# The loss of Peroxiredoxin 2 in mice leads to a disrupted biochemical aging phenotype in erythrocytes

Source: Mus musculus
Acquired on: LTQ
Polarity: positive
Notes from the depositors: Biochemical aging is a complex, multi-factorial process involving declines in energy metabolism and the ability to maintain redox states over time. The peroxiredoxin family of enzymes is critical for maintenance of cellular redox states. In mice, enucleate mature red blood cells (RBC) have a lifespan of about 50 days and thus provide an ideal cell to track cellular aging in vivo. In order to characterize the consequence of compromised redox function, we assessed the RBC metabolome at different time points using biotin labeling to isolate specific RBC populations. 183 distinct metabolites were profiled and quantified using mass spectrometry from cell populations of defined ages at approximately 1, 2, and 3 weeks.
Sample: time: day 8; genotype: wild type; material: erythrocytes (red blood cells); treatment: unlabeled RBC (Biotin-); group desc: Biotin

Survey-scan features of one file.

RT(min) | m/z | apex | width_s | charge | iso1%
5.48 | 736.1 | 2.1e4 | 3 | - | -
5.48 | 657.8 | 1.9e4 | 3 | - | -
5.48 | 745.7 | 1.8e4 | 4 | - | -
5.49 | 369.6 | 6.6e4 | 2 | - | -
5.49 | 880.2 | 3.4e4 | 2 | - | -
5.49 | 509.4 | 3.3e4 | 4 | - | -
5.49 | 364.1 | 3.2e4 | 3 | - | -
5.49 | 298.4 | 2.7e4 | 4 | - | -
5.49 | 577.4 | 2.1e4 | 10 | - | -
5.49 | 717.2 | 2.1e4 | 5 | - | -
5.49 | 570.2 | 1.8e4 | 5 | - | -
5.49 | 247.2 | 1.7e4 | 7 | - | -
5.49 | 774.9 | 1.7e4 | 5 | - | -
5.50 | 505.2 | 7.3e4 | 4 | - | -
5.50 | 500.2 | 7.0e4 | 2 | - | -
5.50 | 321.2 | 6.5e4 | 4 | - | -
5.50 | 343.2 | 5.6e4 | 9 | - | -
5.50 | 721.7 | 3.2e4 | 3 | - | -
5.50 | 840.5 | 3.1e4 | 4 | - | -
5.50 | 692.5 | 2.9e4 | 3 | - | -
5.50 | 536.0 | 2.7e4 | 4 | - | -
5.50 | 563.5 | 2.5e4 | 3 | - | -
5.50 | 760.5 | 2.0e4 | 12 | - | -
5.50 | 131.2 | 1.6e4 | 4 | - | -
5.50 | 303.2 | 7.7e4 | 2 | - | -
5.50 | 801.8 | 7.1e4 | 3 | - | -
5.50 | 818.5 | 3.6e4 | 6 | - | -
5.50 | 453.4 | 3.6e4 | 7 | - | -
5.50 | 823.8 | 3.6e4 | 2 | - | -
5.50 | 819.4 | 3.3e4 | 5 | - | -
5.50 | 513.4 | 3.0e4 | 2 | - | -
5.50 | 668.2 | 2.8e4 | 3 | - | -
5.50 | 769.3 | 2.3e4 | 5 | - | -
5.50 | 579.4 | 2.3e4 | 9 | - | -
5.50 | 758.4 | 2.2e4 | 7 | - | -
5.50 | 487.3 | 2.1e4 | 7 | - | -
5.50 | 652.1 | 1.9e4 | 3 | - | -
5.50 | 104.2 | 1.7e4 | 7 | - | -
5.50 | 660.5 | 1.6e4 | 9 | - | -
5.50 | 261.3 | 1.5e4 | 7 | - | -
